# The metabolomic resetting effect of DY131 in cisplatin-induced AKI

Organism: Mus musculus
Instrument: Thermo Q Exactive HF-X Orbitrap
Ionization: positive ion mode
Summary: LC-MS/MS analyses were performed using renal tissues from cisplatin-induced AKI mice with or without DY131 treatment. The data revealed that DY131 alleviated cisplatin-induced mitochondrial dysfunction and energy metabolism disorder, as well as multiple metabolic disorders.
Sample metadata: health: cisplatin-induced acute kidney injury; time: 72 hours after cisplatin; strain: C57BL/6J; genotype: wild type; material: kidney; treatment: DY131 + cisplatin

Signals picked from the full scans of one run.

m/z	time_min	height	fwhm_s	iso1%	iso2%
281.1	5.93	2.7e4	21	-	-
181.2	5.93	1.9e4	6	-	-
354.2	5.93	1.8e4	9	-	-
70.1	5.93	1.4e4	12	-	-
124.1	5.95	1.0e5	14	-	-
207.1	5.95	7.5e4	5	-	-
145.1	5.95	5.2e4	26	-	-
320.2	5.95	4.3e4	4	-	-
212.1	5.95	2.4e4	12	-	-
625.4	5.96	1.7e4	7	-	-
270.2	5.96	1.5e4	11	-	-
228.2	5.96	1.4e4	11	-	-
141.1	5.98	2.0e5	26	-	-
292.2	5.98	1.7e5	4	-	-
121.1	5.98	1.0e5	11	-	-
176.1	5.98	8.3e4	4	-	-
199.1	5.98	5.5e4	13	-	-
149.1	5.98	3.0e4	24	-	-
581.0	5.98	2.1e4	7	-	-
625.0	5.98	2.0e4	4	-	-
251.2	5.98	1.4e4	4	-	-
242.1	5.99	7.1e4	8	-	-
157.1	5.99	6.1e4	23	-	-
175.0	5.99	5.3e4	22	-	-
95.1	5.99	5.1e4	26	-	-
241.2	5.99	4.8e4	16	-	-
219.1	5.99	2.6e4	5	-	-
266.0	5.99	2.2e4	4	-	-
308.2	5.99	1.7e4	10	-	-
129.1	6.01	2.9e5	4	-	-
112.1	6.01	1.9e5	24	-	-
200.1	6.01	1.5e5	5	-	-
292.0	6.01	1.6e4	12	-	-
128.1	6.03	2.3e5	27	-	-
182.1	6.03	1.3e5	7	-	-
194.2	6.03	4.5e4	23	-	-
211.0	6.03	3.2e4	10	-	-
217.1	6.03	2.3e4	6	-	-
298.1	6.03	2.2e4	9	-	-
610.3	6.03	1.6e4	6	-	-
